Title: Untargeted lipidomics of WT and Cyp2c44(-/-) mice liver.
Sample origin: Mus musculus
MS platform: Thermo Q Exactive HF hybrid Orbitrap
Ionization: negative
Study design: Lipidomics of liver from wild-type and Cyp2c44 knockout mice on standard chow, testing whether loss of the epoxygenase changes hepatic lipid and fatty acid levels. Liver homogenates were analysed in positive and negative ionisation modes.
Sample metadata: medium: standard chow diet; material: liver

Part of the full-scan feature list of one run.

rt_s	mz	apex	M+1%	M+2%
423	459.224	3.4e5	-	-
423	369.302	3.4e5	-	-
423	725.557	3.4e5	-	-
423	365.307	3.4e5	-	-
423	587.374	3.3e5	-	-
423	639.408	3.3e5	-	-
423	677.536	3.3e5	-	-
423	651.409	3.3e5	-	-
423	683.545	3.3e5	-	-
423	275.150	3.2e5	-	-
423	315.110	3.2e5	-	-
423	417.214	3.2e5	-	-
423	347.172	3.2e5	-	-
423	371.172	3.2e5	-	-
423	463.220	3.1e5	-	-
423	287.150	3.1e5	-	-
423	427.307	3.1e5	-	-
423	489.235	3.1e5	-	-
423	333.120	2.9e5	-	-
423	711.578	2.9e5	-	-
423	575.469	2.9e5	-	-
423	691.552	2.9e5	-	-
423	423.351	2.8e5	-	-
423	363.167	2.8e5	-	-
423	505.267	2.8e5	-	-
423	447.188	2.7e5	-	-
423	679.407	2.7e5	-	-
423	633.511	2.7e5	-	-
423	405.214	2.7e5	-	-
423	429.286	2.5e5	-	-
423	781.585	2.5e5	-	-
423	459.297	2.4e5	-	-
423	385.188	2.4e5	-	-
423	449.204	2.3e5	-	-
423	935.548	2.2e5	-	-
423	361.188	2.2e5	-	-
423	399.166	2.2e5	-	-
423	826.526	2.1e5	-	-
423	433.245	2.1e5	-	-
424	565.484	1.3e6	36	-
424	488.342	1.2e6	-	-
424	667.442	1.0e6	36	25
424	507.442	9.0e5	-	-
424	477.304	7.7e5	-	-
424	509.330	7.6e5	-	-
424	651.521	7.4e5	59	-
424	836.510	6.9e5	46	-
424	329.161	6.1e5	-	-
424	367.286	6.0e5	-	-
424	315.146	5.8e5	-	-
424	635.525	5.7e5	44	-
424	635.418	5.3e5	43	-
424	425.365	5.2e5	-	-
424	802.489	5.2e5	-	-
424	667.551	5.2e5	-	-
424	433.209	4.7e5	-	-
424	653.536	4.5e5	60	-
424	401.183	4.3e5	-	-
424	649.541	4.0e5	-	-
424	343.141	4.0e5	-	-
424	391.198	3.8e5	-	-
424	597.509	3.6e5	-	-
424	359.136	3.6e5	-	-
424	647.417	3.5e5	-	-
424	435.188	3.4e5	-	-
424	721.563	3.3e5	-	-
424	329.125	3.3e5	-	-
424	429.178	3.0e5	-	-
424	739.574	2.9e5	-	-
424	377.183	2.8e5	-	-
424	445.245	2.8e5	-	-
424	767.605	2.7e5	-	-
424	413.183	2.5e5	-	-
424	683.474	2.5e5	-	-
424	457.209	2.4e5	-	-
424	389.146	2.3e5	-	-
424	605.479	2.2e5	-	-
424	415.234	2.1e5	-	-
424	341.125	2.0e5	-	-
424	305.125	1.7e5	-	-
426	663.412	8.4e5	48	-
426	319.265	8.2e5	-	-
426	828.503	7.8e5	-	-
426	772.514	7.5e5	-	-
426	662.422	7.4e5	-	-
426	667.479	7.3e5	-	-
426	770.498	7.0e5	44	-
426	898.549	6.9e5	-	-
426	635.453	6.3e5	-	-
426	555.463	5.6e5	-	-
426	786.494	5.2e5	-	-
426	707.547	4.7e5	-	-
426	633.437	4.3e5	-	-
426	437.365	4.3e5	-	-
426	744.483	4.2e5	-	-
426	797.518	4.2e5	-	-
426	481.315	4.0e5	-	-
426	445.209	3.2e5	-	-
426	663.521	3.2e5	-	-
426	343.177	3.0e5	-	-
